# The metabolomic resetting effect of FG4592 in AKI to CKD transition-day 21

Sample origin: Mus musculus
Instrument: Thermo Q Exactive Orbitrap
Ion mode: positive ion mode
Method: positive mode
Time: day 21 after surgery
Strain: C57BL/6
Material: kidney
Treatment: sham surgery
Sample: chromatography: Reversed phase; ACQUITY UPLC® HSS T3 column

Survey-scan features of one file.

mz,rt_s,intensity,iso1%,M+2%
118.1,60,4.6e6,-,-
137.0,60,2.1e6,-,-
143.0,60,1.5e6,-,-
155.0,60,1.5e6,-,-
126.1,60,1.2e6,-,-
115.0,60,1.1e6,-,-
136.1,60,1.1e6,-,-
193.0,60,5.7e5,-,-
237.2,60,4.9e5,-,-
137.1,60,4.0e5,-,-
166.1,62,8.3e5,17,-
153.1,62,4.2e5,-,-
203.2,62,4.0e5,-,-
131.1,62,3.9e5,-,-
217.2,62,3.9e5,-,-
325.2,63,1.1e6,-,-
194.1,63,7.3e5,-,-
179.1,63,2.6e5,-,-
392.3,63,2.5e5,-,-
203.2,65,1.5e6,-,-
129.1,65,1.2e6,14,-
93.6,65,5.9e5,-,-
199.2,65,5.6e5,-,-
93.1,65,4.1e5,-,-
169.1,65,3.0e5,-,-
155.1,65,2.9e5,-,-
183.0,66,3.1e6,-,-
160.0,66,2.7e6,-,-
142.0,66,2.5e6,14,-
155.0,66,2.2e6,-,-
111.1,66,1.6e6,-,-
132.0,66,1.5e6,13,-
112.1,66,6.3e5,-,-
99.1,66,4.2e5,-,-
167.0,66,3.5e5,-,-
141.0,66,2.6e5,-,-
205.1,67,3.0e6,-,-
143.0,67,1.5e6,-,-
115.0,67,9.5e5,-,-
152.0,69,4.6e6,-,-
132.1,69,4.4e6,4,16
145.0,69,3.5e6,-,-
118.0,69,2.0e6,-,-
160.0,69,1.9e6,-,-
90.5,69,1.8e6,-,-
95.0,69,1.7e6,-,-
167.0,69,1.0e6,-,-
98.1,69,3.6e5,-,-
160.2,70,4.9e6,15,-
170.0,70,2.8e6,-,-
186.0,70,1.9e6,20,-
150.0,70,1.9e6,-,-
104.1,70,1.1e6,-,-
303.1,70,9.2e5,-,-
107.1,70,7.6e5,-,-
158.0,70,6.6e5,-,-
100.0,70,5.2e5,-,-
224.9,70,4.6e5,-,-
176.0,70,3.9e5,-,-
158.1,70,3.6e5,-,-
163.0,70,2.9e5,-,-
142.1,71,3.3e6,11,-
120.0,71,3.0e6,-,-
132.1,71,1.7e6,-,-
104.1,71,9.4e5,-,-
187.0,71,8.4e5,-,-
187.1,71,8.3e5,-,-
116.0,71,7.9e5,-,-
165.1,71,6.3e5,-,-
234.2,71,5.8e5,-,-
307.0,71,5.6e5,-,-
285.1,71,4.0e5,-,-
296.9,71,3.1e5,-,-
81.5,72,4.0e6,-,-
209.1,72,3.7e6,10,14
183.0,72,3.4e6,13,-
425.0,72,3.3e6,-,-
402.9,72,3.0e6,36,-
305.0,72,2.3e6,-,-
127.0,72,2.2e6,-,-
197.0,72,2.1e6,-,-
92.0,72,2.0e6,-,-
273.9,72,1.6e6,-,-
84.0,72,1.6e6,-,-
356.0,72,1.2e6,-,-
231.0,72,1.2e6,-,-
255.9,72,1.2e6,-,-
333.0,72,1.1e6,-,-
300.0,72,1.0e6,-,-
170.0,72,1.0e6,-,-
164.0,72,9.8e5,-,-
382.9,72,8.6e5,-,-
115.0,72,8.6e5,-,-
398.0,72,8.1e5,-,-
323.1,72,7.9e5,-,-
248.0,72,7.7e5,-,-
388.2,72,7.7e5,-,-
584.9,72,7.3e5,-,-
183.1,72,6.0e5,-,-
165.0,72,4.6e5,-,-
173.1,72,4.5e5,-,-
92.5,72,3.9e5,-,-
217.0,73,5.1e6,10,15
111.0,73,4.7e6,-,-
119.0,73,4.6e6,9,-
186.1,73,4.6e6,8,16
287.0,73,4.2e6,-,-
245.0,73,4.1e6,19,14
94.5,73,3.1e6,-,-
310.0,73,2.9e6,-,-
305.0,73,2.7e6,-,-
246.0,73,2.6e6,23,-
114.6,73,2.5e6,-,-
147.0,73,2.4e6,17,-
426.0,73,2.4e6,-,-
401.9,73,2.4e6,-,-
203.0,73,2.3e6,19,-
88.0,73,2.2e6,14,-
202.0,73,2.2e6,-,-
288.0,73,2.0e6,-,-
111.6,73,1.9e6,-,-
289.0,73,1.9e6,-,-
162.0,73,1.8e6,-,-
185.0,73,1.7e6,-,-
281.9,73,1.7e6,-,-
427.0,73,1.6e6,-,-
124.0,73,1.4e6,-,-
116.0,73,1.4e6,-,-
268.9,73,1.4e6,-,-
214.0,73,1.3e6,-,-
161.0,73,1.3e6,-,-
157.0,73,1.3e6,-,-
304.1,73,1.3e6,-,-
139.0,73,1.3e6,-,-
138.0,73,1.2e6,-,-
223.0,73,1.2e6,-,-
165.1,73,1.1e6,-,-
191.0,73,1.1e6,-,-
283.9,73,9.4e5,-,-
136.0,73,8.5e5,-,-
184.0,73,8.5e5,-,-
285.2,73,8.3e5,-,-
102.5,73,8.2e5,-,-
326.1,73,8.2e5,-,-
262.0,73,7.7e5,-,-
496.9,73,7.6e5,-,-
92.0,73,7.5e5,-,-
198.9,73,4.3e5,-,-
383.9,73,4.2e5,-,-
176.1,73,3.7e5,-,-
416.9,73,3.7e5,-,-
190.1,73,2.5e5,-,-
142.1,75,5.2e6,-,-
103.1,75,4.9e6,-,-
209.1,75,4.4e6,8,12
400.9,75,4.3e6,-,-
119.0,75,4.0e6,10,-
98.0,75,3.8e6,-,-
281.0,75,3.1e6,-,-
103.1,75,3.0e6,-,-
86.1,75,2.7e6,-,-
142.0,75,2.6e6,-,-
328.0,75,2.5e6,-,-
121.0,75,2.4e6,-,-
347.1,75,2.3e6,19,17
88.0,75,2.3e6,13,-
162.0,75,2.0e6,-,-
183.0,75,1.9e6,23,-
170.0,75,1.9e6,-,-
92.5,75,1.8e6,-,-
365.1,75,1.8e6,23,-
306.0,75,1.7e6,-,-
176.0,75,1.5e6,-,-
260.0,75,1.4e6,-,-
185.0,75,1.2e6,-,-
396.0,75,1.2e6,-,-
193.1,75,1.2e6,-,-
269.0,75,1.2e6,-,-
168.0,75,1.1e6,-,-
134.0,75,1.1e6,18,-
263.9,75,1.1e6,-,-
89.5,75,1.1e6,-,-
140.0,75,1.0e6,-,-
307.0,75,1.0e6,-,-
160.0,75,1.0e6,-,-
312.0,75,1.0e6,-,-
111.5,75,9.3e5,-,-
204.1,75,8.9e5,-,-
115.0,75,7.6e5,-,-
265.9,75,5.5e5,-,-
184.0,75,3.1e5,-,-
103.5,75,3.0e5,-,-
214.1,75,2.7e5,-,-
114.1,76,3.7e6,11,-
137.6,76,1.8e6,-,-
168.0,76,1.1e6,-,-
172.0,76,7.5e5,-,-
194.9,76,6.4e5,-,-
338.0,76,5.9e5,-,-
215.1,77,4.9e6,-,-
